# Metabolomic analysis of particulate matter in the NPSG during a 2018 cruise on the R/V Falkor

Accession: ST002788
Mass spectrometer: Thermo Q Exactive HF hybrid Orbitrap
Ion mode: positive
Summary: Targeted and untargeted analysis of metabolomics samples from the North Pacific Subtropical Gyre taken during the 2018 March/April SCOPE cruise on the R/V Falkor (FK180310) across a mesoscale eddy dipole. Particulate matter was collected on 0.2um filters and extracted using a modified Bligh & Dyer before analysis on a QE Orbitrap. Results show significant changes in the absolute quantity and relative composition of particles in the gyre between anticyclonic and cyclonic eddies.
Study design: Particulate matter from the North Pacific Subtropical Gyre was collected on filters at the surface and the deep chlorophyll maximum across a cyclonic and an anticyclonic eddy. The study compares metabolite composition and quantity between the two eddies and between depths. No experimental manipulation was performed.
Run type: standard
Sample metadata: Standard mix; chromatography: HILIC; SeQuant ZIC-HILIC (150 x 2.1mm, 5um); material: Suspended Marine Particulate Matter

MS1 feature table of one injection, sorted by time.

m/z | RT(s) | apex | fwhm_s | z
319.071 | 414 | 6.3e4 | 14 | -
151.035 | 414 | 6.2e4 | 24 | -
85.077 | 414 | 6.1e4 | 28 | -
107.072 | 414 | 5.9e4 | 9 | -
277.199 | 414 | 5.5e4 | 9 | -
185.154 | 414 | 4.7e4 | 15 | -
181.053 | 414 | 4.6e4 | 7 | -
136.051 | 415 | 2.0e5 | 17 | -
133.032 | 415 | 1.4e5 | 15 | -
73.077 | 415 | 1.1e5 | 34 | -
278.044 | 415 | 1.0e5 | 17 | -
354.051 | 415 | 8.9e4 | 98 | -
184.028 | 415 | 6.8e4 | 27 | -
324.165 | 415 | 5.0e4 | 10 | -
422.238 | 415 | 4.8e4 | 7 | -
118.035 | 415 | 4.7e4 | 6 | -
208.043 | 416 | 7.4e4 | 16 | -
167.143 | 416 | 4.9e4 | 13 | -
193.142 | 418 | 4.8e4 | 9 | -
94.546 | 419 | 2.8e5 | 16 | -
198.087 | 419 | 8.1e4 | 16 | -
117.055 | 420 | 8.3e4 | 20 | -
183.138 | 420 | 6.7e4 | 36 | -
226.107 | 420 | 5.6e4 | 7 | -
418.243 | 420 | 5.2e4 | 12 | -
170.048 | 421 | 1.1e5 | 20 | -
244.118 | 421 | 5.0e4 | 6 | -
145.086 | 422 | 2.2e5 | 17 | -
130.050 | 422 | 3.3e5 | 21 | -
186.061 | 422 | 1.9e5 | 20 | -
211.075 | 422 | 1.2e5 | 23 | -
357.098 | 422 | 1.1e5 | 118 | -
355.171 | 422 | 1.0e5 | 29 | -
153.127 | 422 | 5.9e4 | 8 | -
203.021 | 422 | 5.9e4 | 11 | -
277.111 | 423 | 3.6e5 | 27 | -
249.057 | 423 | 1.4e5 | 22 | -
188.071 | 423 | 1.2e5 | 15 | -
210.077 | 423 | 8.9e4 | 14 | -
242.139 | 423 | 7.2e4 | 16 | -
135.067 | 423 | 6.1e4 | 7 | -
231.028 | 424 | 2.2e5 | 19 | -
194.085 | 424 | 1.8e5 | 180 | -
125.045 | 424 | 9.5e4 | 21 | -
179.143 | 424 | 6.3e4 | 45 | -
338.181 | 424 | 5.9e4 | 8 | -
360.201 | 424 | 5.4e4 | 10 | -
228.131 | 424 | 5.3e4 | 9 | -
141.031 | 425 | 2.0e5 | 22 | -
225.079 | 425 | 1.2e5 | 18 | -
205.097 | 425 | 9.7e4 | 18 | -
182.067 | 425 | 8.3e4 | 19 | -
188.092 | 425 | 5.5e4 | 13 | -
272.149 | 425 | 5.3e4 | 29 | -
190.002 | 425 | 5.0e4 | 10 | -
285.133 | 425 | 4.4e4 | 6 | -
316.100 | 426 | 1.8e5 | 20 | -
188.038 | 426 | 1.8e5 | 12 | -
246.098 | 426 | 9.1e4 | 16 | -
234.185 | 426 | 8.4e4 | 11 | -
125.020 | 426 | 7.1e4 | 59 | -
143.030 | 426 | 7.0e4 | 33 | -
311.185 | 426 | 6.2e4 | 14 | -
84.056 | 426 | 6.2e4 | 5 | -
96.056 | 426 | 6.0e4 | 13 | -
103.087 | 426 | 5.8e4 | 8 | -
186.113 | 427 | 2.8e5 | 25 | -
339.176 | 428 | 1.3e5 | 22 | -
167.093 | 428 | 6.0e4 | 34 | -
185.154 | 428 | 5.3e4 | 7 | -
207.138 | 428 | 5.0e4 | 6 | -
95.024 | 429 | 2.6e5 | 24 | -
148.121 | 429 | 1.7e5 | 17 | -
115.123 | 429 | 6.9e4 | 49 | -
313.044 | 429 | 5.3e4 | 6 | -
227.282 | 429 | 5.1e4 | 10 | -
126.055 | 430 | 1.8e5 | 25 | -
88.048 | 430 | 1.8e5 | 16 | -
147.115 | 430 | 1.3e5 | 17 | -
494.073 | 430 | 1.0e5 | 17 | -
307.089 | 430 | 7.4e4 | 10 | -
297.049 | 430 | 6.4e4 | 63 | -
251.128 | 430 | 6.0e4 | 38 | -
315.180 | 430 | 6.0e4 | 26 | -
537.203 | 430 | 5.7e4 | 7 | -
264.181 | 430 | 5.2e4 | 12 | -
113.048 | 431 | 1.8e5 | 16 | -
94.041 | 431 | 9.6e4 | 17 | -
144.066 | 432 | 3.6e5 | 25 | -
266.075 | 432 | 2.8e5 | 16 | -
127.087 | 432 | 1.4e5 | 134 | -
348.115 | 432 | 1.1e5 | 17 | -
196.097 | 432 | 7.1e4 | 30 | -
242.139 | 432 | 6.7e4 | 6 | -
105.045 | 432 | 6.0e4 | 7 | -
161.092 | 432 | 9.9e4 | 24 | -
279.159 | 432 | 6.5e4 | 10 | -
226.107 | 432 | 5.4e4 | 27 | -
308.134 | 434 | 1.1e5 | 35 | -
313.143 | 435 | 6.3e4 | 68 | -
